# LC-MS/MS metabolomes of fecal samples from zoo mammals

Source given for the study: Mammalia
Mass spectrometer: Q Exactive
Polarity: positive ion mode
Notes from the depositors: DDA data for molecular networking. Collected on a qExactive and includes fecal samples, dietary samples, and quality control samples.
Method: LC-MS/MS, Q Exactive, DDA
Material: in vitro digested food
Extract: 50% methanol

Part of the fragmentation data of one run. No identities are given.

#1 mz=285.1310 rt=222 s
#m/z;I
285.1304;999
220.9053;61
178.8814;37
143.1175;43
86.0964;232

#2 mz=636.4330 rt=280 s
#m/z;I
636.4331;999
549.3970;165
531.3946;74
179.8930;43
143.0150;56

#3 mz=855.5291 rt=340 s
#m/z;I
488.2682;157
483.2633;78
466.2549;89
465.2520;999
448.2486;61
447.2454;804

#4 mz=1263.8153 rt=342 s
#m/z;I
856.5312;162
855.5283;999
488.2679;150
483.2628;55
466.2554;58
465.2521;702
447.2424;314

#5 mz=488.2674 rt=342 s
#m/z;I
488.2679;166
483.2634;68
466.2556;98
465.2521;999
447.2413;523
429.2309;57

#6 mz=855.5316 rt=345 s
#m/z;I
488.2678;166
483.2649;64
466.2574;72
465.2525;999
448.2499;61
447.2445;638
355.2621;43

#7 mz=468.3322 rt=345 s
#m/z;I
450.3127;103
448.5277;55
428.1995;60
409.1828;120
355.2642;358
267.0519;53
247.0834;58
241.1542;999
198.1491;88
188.8404;55

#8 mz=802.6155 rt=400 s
#m/z;I
358.2822;104
357.2783;999
356.2659;72
355.2629;173
339.2673;128
321.2577;43

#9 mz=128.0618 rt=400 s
#m/z;I
128.0620;999
110.0599;6
86.0601;6
82.0651;134

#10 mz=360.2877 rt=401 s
#m/z;I
360.2878;999
277.2068;559
263.1910;576
249.1754;758
248.1725;606
223.1593;469
222.1567;454
217.1859;616
216.1828;597
162.1359;567
150.1358;631
148.1202;496
147.1169;455
136.1202;739
135.1168;598
121.1010;464
110.1045;584
109.1011;691
107.0854;462
96.0888;547
95.0855;750
81.0699;681

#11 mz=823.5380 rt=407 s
#m/z;I
472.2725;169
467.2672;191
450.2597;73
449.2567;999
431.2753;383
413.2350;72

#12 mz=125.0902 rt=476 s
#m/z;I
125.0906;999
107.0604;64
84.0444;76
83.0604;368

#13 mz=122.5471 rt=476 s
#m/z;I
88.0232;999
82.0651;678
79.0543;287
79.0178;624
56.9651;418

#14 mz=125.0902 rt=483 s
#m/z;I
125.0906;999
107.0606;63
84.0443;39
83.0604;326

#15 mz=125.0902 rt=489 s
#m/z;I
125.0906;999
107.0604;62
84.0637;33
83.0603;320

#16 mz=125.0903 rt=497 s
#m/z;I
125.0906;999
107.0604;66
84.0639;35
83.0604;348

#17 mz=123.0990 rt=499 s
#m/z;I
83.0604;334
82.0651;999

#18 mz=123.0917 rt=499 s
#m/z;I
123.0916;999
82.0651;21

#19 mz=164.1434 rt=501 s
#m/z;I
164.1434;999
124.0952;42
124.0869;96
123.0917;931
122.0964;93

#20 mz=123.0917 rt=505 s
#m/z;I
123.0917;999
82.0653;16

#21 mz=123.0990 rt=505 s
#m/z;I
82.0652;999

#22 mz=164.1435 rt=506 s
#m/z;I
164.1434;836
124.0870;374
123.0916;999
122.0965;75

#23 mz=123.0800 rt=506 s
#m/z;I
82.0651;999

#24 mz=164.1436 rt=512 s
#m/z;I
164.1434;565
124.0869;105
123.0917;999
122.0965;56

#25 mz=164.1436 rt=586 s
#m/z;I
164.1435;671
124.0949;49
123.0917;999

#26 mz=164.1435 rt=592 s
#m/z;I
164.1434;879
124.0951;67
123.0916;999
122.0967;41

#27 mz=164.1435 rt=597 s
#m/z;I
164.1434;894
124.0950;44
123.0917;999

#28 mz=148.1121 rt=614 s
#m/z;I
148.1120;419
124.9683;71
123.9644;999
105.9537;67
64.9274;187

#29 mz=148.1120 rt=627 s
#m/z;I
148.1121;488
124.9683;63
123.9644;999
105.9539;53
64.9274;155

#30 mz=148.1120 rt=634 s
#m/z;I
148.1120;517
124.9677;75
123.9644;999
105.9538;91
64.9275;192

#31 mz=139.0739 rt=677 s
#m/z;I
132.9802;250
116.9720;999
62.0206;231

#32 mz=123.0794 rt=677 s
#m/z;I
83.0602;999
82.0651;991

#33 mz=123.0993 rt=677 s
#m/z;I
123.0998;999
83.0604;77
82.0651;102
79.0542;44

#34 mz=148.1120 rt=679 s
#m/z;I
148.1120;482
124.9679;67
123.9644;999
105.9537;65
64.9275;207

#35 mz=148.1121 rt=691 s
#m/z;I
148.1120;448
124.9681;55
123.9644;999
105.9538;77
64.9274;175

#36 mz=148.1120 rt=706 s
#m/z;I
148.1120;399
124.9681;62
123.9644;999
105.9537;88
64.9275;190

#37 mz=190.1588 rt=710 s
#m/z;I
190.1590;999
150.1281;119
149.9306;170
108.9041;253
106.9045;22

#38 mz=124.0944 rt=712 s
#m/z;I
107.0606;214
83.0604;999

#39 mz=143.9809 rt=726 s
#m/z;I
121.9661;245
120.9649;40
97.0284;46
88.0231;828
79.0178;999
70.0126;142
56.9651;183

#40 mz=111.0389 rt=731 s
#m/z;I
106.0148;80
98.1196;40
98.0075;52
97.0095;619
96.0092;282
88.0232;69
88.0042;455
87.0041;999
70.0401;55

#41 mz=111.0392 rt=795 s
#m/z;I
97.0095;115
96.0093;277
88.0231;65
88.0041;93
87.0041;999
72.9371;53
70.9419;48
56.9652;62

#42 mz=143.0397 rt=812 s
#m/z;I
125.0233;43
120.9653;44
120.0236;999
118.9675;192
102.9702;117
102.0131;66
97.0076;154
88.0231;163
84.9597;592
79.0179;199
60.9580;224
